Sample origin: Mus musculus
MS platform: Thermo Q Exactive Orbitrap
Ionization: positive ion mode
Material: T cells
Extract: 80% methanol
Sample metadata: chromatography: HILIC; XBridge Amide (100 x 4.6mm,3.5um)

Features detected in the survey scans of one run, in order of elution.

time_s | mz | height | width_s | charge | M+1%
470 | 141.0657 | 2.1e5 | 15 | - | -
470 | 236.1488 | 1.9e5 | 19 | - | -
470 | 316.2719 | 8.2e4 | 10 | - | -
470 | 247.1661 | 6.2e4 | 43 | - | -
470 | 152.0473 | 4.5e4 | 17 | - | -
470 | 172.0966 | 3.9e4 | 113 | - | -
470 | 225.2069 | 2.3e4 | 14 | - | -
470 | 263.1385 | 1.6e4 | 28 | - | -
472 | 228.1703 | 1.2e5 | 7 | - | -
472 | 259.2382 | 7.5e4 | 9 | - | -
472 | 305.1855 | 4.3e4 | 14 | - | -
472 | 159.0763 | 2.7e4 | 40 | - | -
472 | 359.2899 | 1.9e4 | 9 | - | -
474 | 177.1020 | 4.4e5 | 9 | - | -
474 | 160.0755 | 2.9e5 | 9 | - | -
474 | 132.0966 | 2.3e5 | 60 | - | -
474 | 533.4056 | 1.1e5 | 10 | - | -
474 | 309.2640 | 5.5e4 | 9 | - | -
474 | 184.1078 | 4.9e4 | 24 | - | -
474 | 255.1700 | 4.7e4 | 21 | - | -
474 | 123.0790 | 2.3e4 | 19 | - | -
474 | 188.0538 | 2.3e4 | 14 | - | -
474 | 285.2166 | 2.3e4 | 34 | - | -
474 | 180.1129 | 1.9e4 | 36 | - | -
474 | 244.1184 | 1.7e4 | 12 | - | -
474 | 99.0916 | 1.6e4 | 10 | - | -
474 | 216.1591 | 1.6e4 | 15 | - | -
476 | 229.1907 | 1.6e5 | 9 | - | -
476 | 156.1381 | 2.5e4 | 102 | - | -
476 | 196.1330 | 2.1e4 | 78 | - | -
476 | 157.1698 | 2.0e4 | 43 | - | -
476 | 251.1497 | 2.0e4 | 41 | - | -
477 | 255.2063 | 3.6e5 | 9 | - | -
477 | 102.0912 | 9.4e4 | 55 | - | -
477 | 225.2322 | 8.2e4 | 12 | - | -
477 | 132.1182 | 5.0e4 | 45 | - | -
477 | 213.1958 | 4.8e4 | 9 | - | -
477 | 204.0280 | 4.5e4 | 12 | - | -
477 | 128.1068 | 3.5e4 | 40 | - | -
477 | 222.1120 | 3.3e4 | 60 | - | -
477 | 186.8279 | 2.3e4 | 17 | - | -
477 | 233.1282 | 1.6e4 | 9 | - | -
477 | 192.0687 | 1.6e4 | 12 | - | -
479 | 146.1174 | 3.7e5 | 17 | 1 | 7
479 | 183.1490 | 1.9e5 | 9 | - | -
479 | 166.0724 | 1.4e5 | 15 | - | -
479 | 172.1694 | 1.0e5 | 9 | - | -
479 | 216.1703 | 5.2e4 | 15 | - | -
479 | 211.1802 | 4.0e4 | 7 | - | -
479 | 361.3567 | 3.8e4 | 29 | - | -
479 | 83.0628 | 3.6e4 | 12 | - | -
479 | 227.2478 | 3.5e4 | 12 | - | -
479 | 304.2113 | 2.9e4 | 12 | - | -
479 | 275.2324 | 2.7e4 | 9 | - | -
479 | 366.2979 | 2.6e4 | 10 | - | -
479 | 200.1279 | 2.0e4 | 14 | - | -
479 | 153.1383 | 2.0e4 | 38 | - | -
479 | 139.0976 | 1.8e4 | 19 | - | -
481 | 158.1174 | 4.0e5 | 17 | 1 | 8
481 | 122.0963 | 3.4e5 | 15 | 1 | 10
481 | 241.1906 | 1.6e5 | 7 | - | -
481 | 316.2587 | 1.1e5 | 9 | 1 | 23
481 | 176.8750 | 6.6e4 | 29 | - | -
481 | 397.3055 | 5.2e4 | 7 | - | -
481 | 118.1224 | 5.1e4 | 26 | - | -
481 | 168.1017 | 2.3e4 | 22 | - | -
481 | 200.1764 | 1.8e4 | 9 | - | -
481 | 135.0803 | 1.6e4 | 12 | - | -
483 | 560.4157 | 2.1e5 | 10 | 1 | 37
483 | 243.2175 | 5.3e4 | 10 | - | -
483 | 170.8541 | 3.4e4 | 31 | - | -
483 | 152.8881 | 2.9e4 | 22 | - | -
484 | 173.1283 | 2.8e5 | 31 | - | -
484 | 186.1620 | 1.7e5 | 10 | - | -
484 | 123.1167 | 1.2e5 | 10 | - | -
484 | 118.0815 | 1.1e5 | 17 | - | -
484 | 132.0844 | 6.7e4 | 87 | - | -
484 | 309.2279 | 5.4e4 | 7 | - | -
484 | 168.1383 | 5.0e4 | 9 | - | -
484 | 257.2221 | 2.9e4 | 10 | - | -
484 | 172.8512 | 2.4e4 | 29 | - | -
484 | 295.9459 | 2.4e4 | 17 | - | -
484 | 222.1233 | 2.2e4 | 24 | - | -
484 | 228.2317 | 2.1e4 | 10 | - | -
484 | 159.0996 | 2.0e4 | 28 | - | -
484 | 190.1265 | 1.9e4 | 19 | - | -
484 | 114.1275 | 1.9e4 | 7 | - | -
486 | 133.0315 | 1.3e5 | 33 | - | -
486 | 220.1328 | 3.2e4 | 31 | - | -
486 | 152.1067 | 3.0e4 | 26 | - | -
486 | 126.0913 | 2.5e4 | 116 | - | -
486 | 118.0997 | 2.4e4 | 26 | - | -
486 | 104.0528 | 2.1e4 | 31 | - | -
488 | 176.1643 | 2.5e5 | 7 | - | -
488 | 449.3478 | 1.7e5 | 16 | - | -
488 | 118.0905 | 1.4e5 | 21 | - | -
488 | 301.2842 | 6.7e4 | 10 | - | -
488 | 145.1053 | 3.3e4 | 21 | - | -
488 | 118.0934 | 3.1e4 | 17 | - | -
488 | 213.1130 | 2.2e4 | 36 | - | -
